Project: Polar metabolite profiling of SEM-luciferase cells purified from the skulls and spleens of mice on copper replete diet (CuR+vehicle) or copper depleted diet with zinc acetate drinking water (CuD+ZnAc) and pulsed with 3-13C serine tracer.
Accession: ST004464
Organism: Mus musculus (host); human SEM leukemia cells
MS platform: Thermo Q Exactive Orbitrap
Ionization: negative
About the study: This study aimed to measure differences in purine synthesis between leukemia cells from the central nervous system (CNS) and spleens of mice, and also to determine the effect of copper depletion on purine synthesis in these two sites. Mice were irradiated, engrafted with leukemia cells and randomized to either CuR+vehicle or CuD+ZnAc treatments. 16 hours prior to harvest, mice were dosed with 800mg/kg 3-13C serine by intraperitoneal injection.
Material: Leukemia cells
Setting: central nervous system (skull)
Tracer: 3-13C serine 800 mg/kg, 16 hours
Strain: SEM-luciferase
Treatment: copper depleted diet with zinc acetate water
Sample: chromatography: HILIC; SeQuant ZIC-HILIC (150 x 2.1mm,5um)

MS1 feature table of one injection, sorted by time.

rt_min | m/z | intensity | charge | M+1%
10.75 | 115.040 | 2.5e5 | - | -
10.75 | 166.051 | 2.1e5 | - | -
10.79 | 261.967 | 7.5e5 | - | -
10.79 | 299.042 | 4.4e5 | - | -
10.79 | 263.041 | 3.0e5 | - | -
10.81 | 451.074 | 6.4e5 | - | -
10.81 | 357.047 | 4.4e5 | - | -
10.81 | 539.071 | 3.6e5 | - | -
10.81 | 206.031 | 2.6e5 | - | -
10.81 | 202.036 | 2.5e5 | - | -
10.81 | 125.036 | 2.0e5 | - | -
10.83 | 373.101 | 2.9e6 | 1 | 17
10.83 | 379.089 | 8.3e5 | - | -
10.83 | 465.090 | 2.5e5 | - | -
10.83 | 186.047 | 2.4e5 | - | -
10.83 | 395.084 | 1.6e5 | - | -
10.85 | 367.053 | 1.9e6 | 1 | 18
10.85 | 279.053 | 2.0e5 | - | -
10.87 | 154.003 | 5.4e5 | - | -
10.87 | 173.046 | 3.4e5 | - | -
10.87 | 468.067 | 2.1e5 | - | -
10.87 | 124.023 | 1.9e5 | - | -
10.87 | 351.058 | 1.9e5 | - | -
10.89 | 245.031 | 1.5e6 | 1 | 13
10.89 | 175.017 | 3.9e5 | - | -
10.89 | 233.031 | 2.9e5 | - | -
10.89 | 276.988 | 2.8e5 | - | -
10.89 | 154.063 | 1.8e5 | - | -
10.91 | 341.074 | 2.6e6 | 1 | 13
10.91 | 153.992 | 8.4e5 | - | -
10.91 | 742.072 | 4.7e5 | 1 | 57
10.91 | 302.021 | 4.4e5 | - | -
10.91 | 241.060 | 3.9e5 | - | -
10.91 | 309.507 | 3.5e5 | - | -
10.91 | 425.082 | 2.9e5 | - | -
10.91 | 102.028 | 2.4e5 | - | -
10.91 | 154.051 | 2.3e5 | - | -
10.91 | 195.030 | 2.2e5 | - | -
10.91 | 129.056 | 2.1e5 | - | -
10.91 | 130.999 | 2.0e5 | - | -
10.91 | 161.994 | 1.6e5 | - | -
10.93 | 335.007 | 2.6e6 | 1 | 11
10.93 | 334.011 | 6.7e5 | - | -
10.93 | 318.095 | 2.5e5 | - | -
10.93 | 435.079 | 2.0e5 | - | -
10.93 | 293.016 | 1.9e5 | - | -
10.93 | 169.051 | 1.8e5 | - | -
10.95 | 275.041 | 8.6e5 | - | -
10.95 | 319.012 | 8.0e5 | - | -
10.95 | 578.962 | 7.6e5 | 1 | 28
10.95 | 275.089 | 6.5e5 | - | -
10.95 | 235.046 | 4.6e5 | - | -
10.95 | 349.055 | 3.2e5 | - | -
10.95 | 288.977 | 3.0e5 | - | -
10.95 | 263.022 | 2.1e5 | - | -
10.95 | 546.988 | 2.1e5 | - | -
10.95 | 254.972 | 1.9e5 | - | -
10.96 | 303.017 | 1.3e6 | - | -
10.96 | 149.009 | 1.1e6 | - | -
10.96 | 295.031 | 8.5e5 | - | -
10.96 | 116.983 | 5.8e5 | - | -
10.96 | 393.009 | 4.0e5 | - | -
10.96 | 337.023 | 3.4e5 | - | -
10.96 | 135.036 | 2.9e5 | - | -
10.96 | 291.017 | 2.2e5 | - | -
10.96 | 168.031 | 2.0e5 | - | -
10.96 | 101.061 | 1.7e5 | - | -
10.98 | 381.982 | 3.1e5 | - | -
10.98 | 241.036 | 2.4e5 | - | -
10.98 | 183.030 | 2.3e5 | - | -
10.98 | 318.016 | 2.2e5 | - | -
10.98 | 171.103 | 2.2e5 | - | -
10.98 | 159.067 | 1.9e5 | - | -
10.98 | 171.140 | 1.7e5 | - | -
10.98 | 152.996 | 1.6e5 | - | -
10.98 | 154.010 | 1.5e5 | - | -
10.98 | 423.079 | 1.5e5 | - | -
11.00 | 505.065 | 3.5e5 | - | -
11.00 | 206.968 | 3.1e5 | - | -
11.00 | 229.987 | 2.4e5 | - | -
11.00 | 173.082 | 2.0e5 | - | -
11.00 | 260.125 | 1.7e5 | - | -
11.00 | 201.982 | 1.6e5 | - | -
11.02 | 303.084 | 1.3e6 | 1 | 12
11.02 | 343.032 | 6.3e5 | - | -
11.02 | 541.086 | 5.5e5 | - | -
11.02 | 213.041 | 4.1e5 | - | -
11.02 | 313.021 | 3.6e5 | - | -
11.02 | 231.051 | 2.8e5 | - | -
11.02 | 513.092 | 2.5e5 | - | -
11.02 | 394.993 | 1.5e5 | - | -
11.02 | 377.014 | 1.5e5 | - | -
11.04 | 133.014 | 3.6e6 | - | -
11.04 | 198.986 | 1.2e6 | - | -
11.04 | 285.073 | 3.6e5 | - | -
11.04 | 558.114 | 2.1e5 | - | -
11.04 | 187.061 | 2.1e5 | - | -
11.04 | 298.157 | 1.7e5 | - | -
11.06 | 78.959 | 1.8e6 | - | -
11.06 | 380.017 | 1.2e6 | - | -
11.06 | 285.026 | 8.9e5 | 1 | 19
11.06 | 265.057 | 5.4e5 | - | -
11.06 | 423.994 | 3.9e5 | - | -
11.06 | 124.041 | 2.3e5 | - | -
11.06 | 580.959 | 2.3e5 | - | -
11.06 | 347.026 | 1.6e5 | - | -
11.06 | 211.025 | 1.6e5 | - | -
11.06 | 91.040 | 1.6e5 | - | -
11.06 | 540.090 | 1.6e5 | - | -
11.08 | 197.995 | 8.8e5 | - | -
11.08 | 168.981 | 7.0e5 | - | -
11.08 | 423.981 | 6.7e5 | - | -
11.08 | 441.992 | 6.2e5 | - | -
11.08 | 523.076 | 4.8e5 | - | -
11.08 | 210.982 | 3.0e5 | - | -
11.08 | 249.062 | 2.6e5 | - | -
11.08 | 201.004 | 2.5e5 | - | -
11.08 | 323.049 | 2.5e5 | - | -
11.08 | 265.148 | 2.3e5 | - | -
11.08 | 185.046 | 1.7e5 | - | -
11.08 | 254.989 | 1.6e5 | - | -
11.08 | 112.004 | 1.5e5 | - | -
11.10 | 197.978 | 1.5e6 | - | -
11.10 | 477.071 | 5.1e5 | - | -
11.10 | 425.074 | 3.8e5 | - | -
11.10 | 180.031 | 1.8e5 | - | -
11.10 | 143.072 | 1.7e5 | - | -
11.10 | 106.992 | 1.6e5 | - | -
11.12 | 197.997 | 1.3e6 | - | -
11.12 | 154.004 | 6.4e5 | - | -
11.12 | 189.504 | 3.1e5 | - | -
11.12 | 197.913 | 3.0e5 | - | -
11.12 | 112.041 | 2.4e5 | - | -
11.12 | 156.013 | 2.1e5 | - | -
11.12 | 175.062 | 2.0e5 | - | -
11.12 | 82.030 | 2.0e5 | - | -
11.12 | 201.077 | 1.7e5 | - | -
11.12 | 160.025 | 1.5e5 | - | -
11.14 | 322.045 | 1.4e6 | - | -
11.14 | 426.071 | 1.4e6 | 1 | 17
11.14 | 365.037 | 8.0e5 | - | -
11.14 | 80.012 | 3.0e5 | - | -
11.14 | 304.079 | 2.3e5 | - | -
11.14 | 158.010 | 2.1e5 | - | -
11.14 | 100.004 | 1.9e5 | - | -
11.14 | 179.035 | 1.8e5 | - | -
11.16 | 286.920 | 1.2e6 | - | -
11.16 | 375.039 | 3.3e5 | - | -
11.16 | 385.063 | 3.0e5 | - | -
11.16 | 200.009 | 2.6e5 | - | -
11.16 | 337.042 | 2.5e5 | - | -
11.18 | 205.036 | 1.2e6 | - | -
11.18 | 279.036 | 1.1e6 | - | -
11.18 | 305.052 | 9.9e5 | - | -
11.18 | 219.969 | 4.5e5 | - | -
11.18 | 270.992 | 3.3e5 | - | -
11.18 | 187.098 | 3.1e5 | - | -
11.18 | 335.044 | 2.7e5 | - | -
11.18 | 295.068 | 2.4e5 | - | -
11.18 | 73.030 | 2.1e5 | - | -
11.18 | 273.026 | 2.1e5 | - | -
11.18 | 164.018 | 1.9e5 | - | -
11.18 | 229.036 | 1.8e5 | - | -
11.18 | 391.089 | 1.7e5 | - | -
11.18 | 247.058 | 1.7e5 | - | -
11.20 | 313.005 | 3.9e6 | - | -
11.20 | 110.991 | 2.4e6 | - | -
11.20 | 390.983 | 7.7e5 | - | -
11.20 | 153.991 | 7.2e5 | - | -
11.20 | 175.017 | 3.6e5 | - | -
11.20 | 257.031 | 3.1e5 | - | -
11.20 | 184.062 | 2.8e5 | - | -
11.20 | 294.180 | 2.5e5 | - | -
11.20 | 337.332 | 2.4e5 | - | -
11.20 | 180.060 | 1.5e5 | - | -
11.22 | 312.008 | 1.1e6 | - | -
11.22 | 142.981 | 4.6e5 | - | -
11.22 | 149.046 | 2.9e5 | - | -
11.22 | 154.007 | 2.5e5 | - | -
11.22 | 130.088 | 2.3e5 | - | -
11.22 | 237.026 | 2.1e5 | - | -
11.22 | 237.125 | 2.1e5 | - | -
11.22 | 643.119 | 2.1e5 | - | -
11.22 | 207.030 | 2.0e5 | - | -
11.22 | 485.060 | 1.8e5 | - | -
11.22 | 152.012 | 1.7e5 | - | -
11.24 | 393.049 | 1.4e6 | 1 | 11
11.24 | 193.036 | 5.9e5 | - | -
11.24 | 154.004 | 5.9e5 | - | -
11.24 | 100.988 | 4.7e5 | - | -
11.24 | 392.053 | 3.7e5 | - | -
11.24 | 396.972 | 3.6e5 | - | -
11.24 | 289.068 | 3.4e5 | - | -
11.24 | 171.030 | 2.6e5 | - | -
11.24 | 269.041 | 2.0e5 | - | -
11.24 | 196.062 | 1.8e5 | - | -
11.24 | 271.058 | 1.8e5 | - | -
11.24 | 349.042 | 1.7e5 | - | -
11.24 | 94.993 | 1.7e5 | - | -
11.25 | 427.055 | 1.1e6 | 1 | 11
11.25 | 410.103 | 3.5e5 | - | -
11.25 | 200.003 | 1.9e5 | - | -
11.25 | 426.058 | 1.9e5 | - | -
11.27 | 236.024 | 1.2e6 | - | -
11.27 | 929.303 | 4.5e5 | 1 | 31
11.27 | 314.006 | 3.0e5 | - | -
11.27 | 169.008 | 1.8e5 | - | -
11.27 | 393.069 | 1.7e5 | - | -
11.27 | 315.009 | 1.6e5 | - | -
11.27 | 140.981 | 1.6e5 | - | -
11.29 | 88.985 | 5.0e5 | - | -
11.29 | 88.984 | 2.0e5 | - | -
11.29 | 269.015 | 1.9e5 | - | -
11.29 | 304.000 | 1.6e5 | - | -
11.31 | 371.539 | 2.7e6 | 2 | 29
11.31 | 304.997 | 7.0e5 | - | -
11.31 | 263.022 | 4.7e5 | - | -
11.31 | 365.018 | 4.6e5 | - | -
11.31 | 283.068 | 2.6e5 | - | -
11.31 | 321.009 | 2.6e5 | - | -
11.31 | 274.010 | 2.2e5 | - | -
11.31 | 165.033 | 2.0e5 | - | -
11.31 | 277.018 | 1.8e5 | - | -
11.31 | 506.992 | 1.7e5 | - | -
11.31 | 215.020 | 1.5e5 | - | -
11.33 | 140.012 | 2.8e6 | - | -
11.33 | 128.968 | 2.6e6 | - | -
11.33 | 744.088 | 2.1e6 | 1 | 34
11.33 | 306.016 | 1.8e6 | - | -
11.33 | 409.100 | 1.4e6 | - | -
11.33 | 391.053 | 7.3e5 | - | -
11.33 | 617.956 | 3.4e5 | - | -
11.33 | 322.972 | 2.8e5 | - | -
11.33 | 211.035 | 2.3e5 | - | -
11.35 | 186.965 | 8.7e5 | - | -
11.35 | 200.953 | 7.9e5 | - | -
11.35 | 202.942 | 4.3e5 | - | -
11.35 | 221.939 | 4.0e5 | - | -
11.35 | 233.012 | 3.5e5 | - | -
11.35 | 366.928 | 2.3e5 | - | -
11.35 | 269.943 | 2.0e5 | - | -
11.35 | 131.999 | 2.0e5 | - | -
11.35 | 423.079 | 1.9e5 | - | -
11.35 | 208.947 | 1.8e5 | - | -
11.35 | 292.946 | 1.6e5 | - | -
11.37 | 200.966 | 9.2e5 | - | -
11.37 | 272.010 | 4.4e5 | - | -
11.37 | 291.017 | 3.4e5 | - | -
11.37 | 214.000 | 2.2e5 | - | -
11.37 | 826.080 | 2.2e5 | - | -
11.37 | 312.943 | 2.1e5 | - | -
11.37 | 94.030 | 1.7e5 | - | -
11.37 | 203.984 | 1.6e5 | - | -
11.37 | 208.934 | 1.6e5 | - | -
11.39 | 288.950 | 2.6e6 | - | -
11.39 | 265.021 | 2.0e6 | - | -
11.39 | 273.006 | 1.8e6 | - | -
11.39 | 110.970 | 1.5e6 | - | -
11.39 | 298.918 | 1.3e6 | - | -
11.39 | 290.948 | 1.1e6 | - | -
11.39 | 132.995 | 7.6e5 | - | -
11.39 | 204.980 | 6.2e5 | - | -
11.39 | 109.041 | 5.6e5 | - | -
11.39 | 245.012 | 5.0e5 | - | -
11.39 | 129.969 | 3.5e5 | - | -
11.39 | 254.982 | 2.9e5 | - | -
11.39 | 154.948 | 2.5e5 | - | -
11.39 | 235.027 | 2.2e5 | - | -
11.39 | 261.006 | 2.2e5 | - | -
11.39 | 251.078 | 2.2e5 | - | -
11.39 | 399.060 | 2.2e5 | - | -
11.41 | 210.973 | 3.4e6 | - | -
11.41 | 148.955 | 2.5e6 | - | -
11.41 | 289.002 | 1.5e6 | - | -
11.41 | 209.976 | 7.8e5 | - | -
11.41 | 381.049 | 6.4e5 | - | -
11.41 | 263.005 | 3.8e5 | - | -
11.41 | 130.966 | 3.6e5 | - | -
11.41 | 89.010 | 2.9e5 | - | -
11.41 | 211.972 | 2.5e5 | - | -
11.41 | 380.051 | 2.5e5 | - | -
11.41 | 143.035 | 2.3e5 | - | -
11.41 | 368.995 | 2.2e5 | - | -
11.41 | 198.955 | 2.1e5 | - | -
11.41 | 163.062 | 1.9e5 | - | -
11.41 | 364.053 | 1.8e5 | - | -
11.41 | 421.063 | 1.8e5 | - | -
11.41 | 82.030 | 1.7e5 | - | -
11.41 | 150.963 | 1.5e5 | - | -
11.43 | 588.077 | 2.6e6 | 1 | 28
11.43 | 201.041 | 1.2e6 | - | -
11.43 | 293.534 | 8.7e5 | - | -
11.43 | 270.940 | 7.9e5 | - | -
11.43 | 287.954 | 7.2e5 | - | -
11.43 | 203.020 | 5.5e5 | - | -
11.43 | 288.005 | 5.1e5 | - | -
11.45 | 197.996 | 1.2e6 | - | -
11.45 | 215.057 | 8.4e5 | 1 | 20
11.45 | 155.035 | 5.4e5 | - | -
11.45 | 335.063 | 4.3e5 | - | -
11.45 | 175.032 | 2.9e5 | - | -
11.45 | 289.950 | 2.8e5 | - | -
11.45 | 513.091 | 2.1e5 | - | -
11.45 | 266.024 | 1.6e5 | - | -
11.47 | 281.016 | 7.1e5 | - | -
11.47 | 288.918 | 5.8e5 | - | -
11.47 | 88.991 | 4.7e5 | - | -
11.47 | 243.473 | 3.4e5 | - | -
11.47 | 187.025 | 2.5e5 | - | -
11.47 | 100.004 | 2.2e5 | - | -
11.47 | 465.983 | 2.0e5 | - | -
11.47 | 158.010 | 2.0e5 | - | -
11.49 | 78.959 | 1.4e6 | - | -
11.49 | 201.136 | 6.0e5 | - | -
11.49 | 633.129 | 2.6e5 | - | -
11.49 | 294.036 | 2.3e5 | - | -
11.49 | 278.999 | 2.2e5 | - | -
11.49 | 275.089 | 2.1e5 | - | -
11.49 | 179.035 | 1.8e5 | - | -
11.51 | 166.975 | 3.3e6 | - | -
11.51 | 208.938 | 1.9e5 | - | -
11.51 | 269.132 | 1.9e5 | - | -
11.51 | 129.056 | 1.7e5 | - | -
11.52 | 305.069 | 2.3e6 | 2 | 28
11.52 | 124.017 | 1.4e6 | - | -
11.52 | 204.999 | 5.4e5 | - | -
11.52 | 359.003 | 2.8e5 | - | -
11.52 | 309.047 | 1.9e5 | - | -
11.52 | 382.966 | 1.5e5 | - | -
11.54 | 303.037 | 1.0e6 | - | -
11.54 | 562.950 | 5.2e5 | 1 | 40
11.54 | 614.151 | 4.1e5 | - | -
11.54 | 153.020 | 3.0e5 | - | -
11.54 | 168.964 | 2.9e5 | - | -
11.54 | 187.008 | 2.6e5 | - | -
11.54 | 322.995 | 2.2e5 | - | -
11.54 | 136.940 | 2.0e5 | - | -
11.54 | 425.039 | 1.7e5 | - | -
11.56 | 408.048 | 1.8e6 | - | -
11.56 | 392.037 | 8.2e5 | - | -
11.56 | 264.943 | 5.6e5 | - | -
11.56 | 383.999 | 4.2e5 | - | -
11.56 | 231.015 | 2.5e5 | - | -
11.56 | 617.155 | 2.0e5 | - | -
11.56 | 381.547 | 1.7e5 | - | -
11.56 | 423.079 | 1.7e5 | - | -
11.58 | 111.009 | 3.3e6 | - | -
11.58 | 118.942 | 1.6e6 | - | -
11.58 | 492.933 | 1.4e6 | 1 | 21
11.58 | 216.910 | 1.0e6 | - | -
11.58 | 98.956 | 9.6e5 | - | -
11.58 | 138.971 | 8.9e5 | - | -
11.58 | 153.991 | 8.5e5 | - | -
11.58 | 272.993 | 4.8e5 | - | -
11.58 | 709.116 | 3.5e5 | - | -
11.58 | 113.036 | 2.7e5 | - | -
11.58 | 521.060 | 1.9e5 | - | -
11.58 | 272.042 | 1.6e5 | - | -
11.58 | 124.998 | 1.5e5 | - | -
11.60 | 194.928 | 1.5e6 | - | -
11.60 | 142.015 | 1.3e6 | - | -
11.60 | 261.073 | 1.0e6 | - | -
11.60 | 762.100 | 4.5e5 | 1 | 43
11.60 | 229.047 | 3.5e5 | - | -
11.60 | 170.995 | 2.0e5 | - | -
11.60 | 246.062 | 1.8e5 | - | -
11.60 | 298.157 | 1.6e5 | - | -
11.60 | 265.148 | 1.5e5 | - | -
11.62 | 380.545 | 1.2e6 | - | -
11.62 | 313.983 | 2.8e5 | - | -
11.62 | 281.249 | 2.0e5 | - | -
11.62 | 392.048 | 1.7e5 | - | -
11.62 | 276.988 | 1.7e5 | - | -
11.62 | 304.079 | 1.6e5 | - | -
11.64 | 333.047 | 3.7e6 | - | -
11.64 | 186.005 | 2.9e6 | - | -
11.64 | 197.996 | 1.8e6 | - | -
11.64 | 247.058 | 7.9e5 | - | -
11.64 | 407.029 | 3.2e5 | - | -
11.64 | 463.005 | 2.7e5 | - | -
11.64 | 991.693 | 2.1e5 | - | -
11.64 | 331.032 | 1.6e5 | - | -
11.64 | 434.039 | 1.6e5 | - | -
11.64 | 175.997 | 1.5e5 | - | -
11.66 | 87.009 | 1.4e6 | - | -
11.66 | 365.037 | 8.3e5 | - | -
11.66 | 141.020 | 6.5e5 | - | -
11.66 | 197.911 | 5.3e5 | - | -
11.66 | 319.990 | 4.7e5 | - | -
11.66 | 170.010 | 4.5e5 | - | -
11.66 | 431.015 | 2.2e5 | - | -
11.66 | 435.079 | 1.9e5 | - | -
11.66 | 611.990 | 1.9e5 | - | -
11.66 | 213.999 | 1.8e5 | - | -
11.68 | 390.038 | 1.5e6 | - | -
11.68 | 308.979 | 8.0e5 | - | -
11.68 | 416.029 | 6.1e5 | - | -
11.68 | 393.038 | 2.7e5 | - | -
11.68 | 233.031 | 2.3e5 | - | -
11.68 | 200.998 | 1.8e5 | - | -
